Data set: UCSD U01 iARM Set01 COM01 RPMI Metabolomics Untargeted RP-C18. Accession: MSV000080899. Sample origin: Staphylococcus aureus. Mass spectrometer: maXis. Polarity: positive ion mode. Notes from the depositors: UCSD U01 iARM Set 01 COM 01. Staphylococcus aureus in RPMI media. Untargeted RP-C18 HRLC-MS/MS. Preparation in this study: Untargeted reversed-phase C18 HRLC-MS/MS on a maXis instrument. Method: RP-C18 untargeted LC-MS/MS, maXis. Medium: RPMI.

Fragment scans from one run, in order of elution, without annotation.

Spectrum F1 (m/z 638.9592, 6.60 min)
117.0960 757
175.1379 999
176.1451 139
233.1780 355
313.2010 284
371.2442 199
389.2508 208
505.3360 260
563.3737 166
621.4135 235
635.4341 135
636.4341 192
637.3914 242

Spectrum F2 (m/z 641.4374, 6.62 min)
115.0834 26
117.0962 38
118.0986 13
175.1394 69
186.1258 14
233.1788 20
389.2535 23
447.2924 30
621.4219 22
639.4176 44
641.4375 999

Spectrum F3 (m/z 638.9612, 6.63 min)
115.0811 206
117.0954 999
175.1387 268
313.1998 211
331.2068 209
447.2951 240
505.3398 237
635.4307 227
637.3923 587

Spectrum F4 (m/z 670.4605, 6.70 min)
87.0517 8
99.0878 7
115.0812 13
117.0974 40
157.1120 8
175.1381 32
186.1292 21
233.1790 26
291.2206 7
313.2011 17
331.2151 13
371.2401 9
389.2540 15
429.2912 11
447.2930 8
487.3200 13
505.3371 13
563.3777 14
667.4588 25
667.7797 15
668.4593 11
670.4595 999

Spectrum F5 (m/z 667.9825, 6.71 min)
115.0807 190
117.0969 999
157.1056 90
175.1375 637
186.1310 356
212.1082 120
229.1599 188
233.1810 376
255.1648 135
291.2187 105
313.2036 196
331.2119 89
371.2449 208
389.2556 307
440.2541 87
447.2936 246
505.3329 205
563.3828 171
621.4232 111
661.4481 85
664.4686 307
666.4268 97

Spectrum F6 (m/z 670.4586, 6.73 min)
115.0799 12
117.0963 53
157.1087 23
175.1403 14
212.1093 11
229.1552 11
233.1780 15
244.1341 15
255.1663 13
291.2213 14
313.1992 16
331.2162 13
389.2570 28
447.2968 26
503.3143 14
505.3347 12
545.3790 12
667.4559 33
667.7913 21
668.1170 20
668.4496 12
670.4580 999

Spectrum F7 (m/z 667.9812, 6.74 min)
99.0878 250
115.0799 250
117.0954 999
175.1366 781
186.1270 330
233.1784 545
291.2235 295
313.2034 321
371.2443 337
389.2476 343
440.2473 202
447.2938 380
505.3372 300
563.3658 303
622.0313 271
664.4760 654
665.3997 205

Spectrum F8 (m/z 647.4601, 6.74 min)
117.0963 20
147.1208 102
148.1235 12
175.1369 24
189.1676 24
233.1859 16
235.0621 12
244.1309 17
291.1238 44
292.1167 12
347.1796 157
348.1837 20
385.2284 30
403.2422 29
441.2956 131
442.2969 47
591.3976 27
592.3997 17
647.4600 999

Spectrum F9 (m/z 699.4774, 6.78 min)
117.0961 94
157.1128 12
175.1382 32
184.8864 11
186.1310 27
233.1793 27
255.1588 12
299.0688 11
313.2000 13
355.0715 14
389.2525 17
447.2867 13
696.3647 13
699.4782 999

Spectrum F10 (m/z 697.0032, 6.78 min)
115.0795 142
117.0960 999
175.1373 688
186.1291 220
233.1774 475
291.2205 144
313.1977 141
447.2911 202
487.3264 122
679.4626 175

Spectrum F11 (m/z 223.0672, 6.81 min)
132.9644 161
151.0277 144
169.0382 259
191.0054 553
207.0342 347
209.0145 999
210.0159 119
211.0150 180

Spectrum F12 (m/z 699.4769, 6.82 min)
115.0787 9
117.0958 58
157.1093 15
175.1377 41
186.1273 15
233.1770 29
234.1824 8
255.1624 16
292.2281 7
313.2016 9
371.2430 14
389.2538 16
429.2827 17
447.2891 10
487.3270 13
505.3351 10
545.3828 7
561.3611 6
563.3755 9
621.4189 5
696.3339 5
699.4783 999
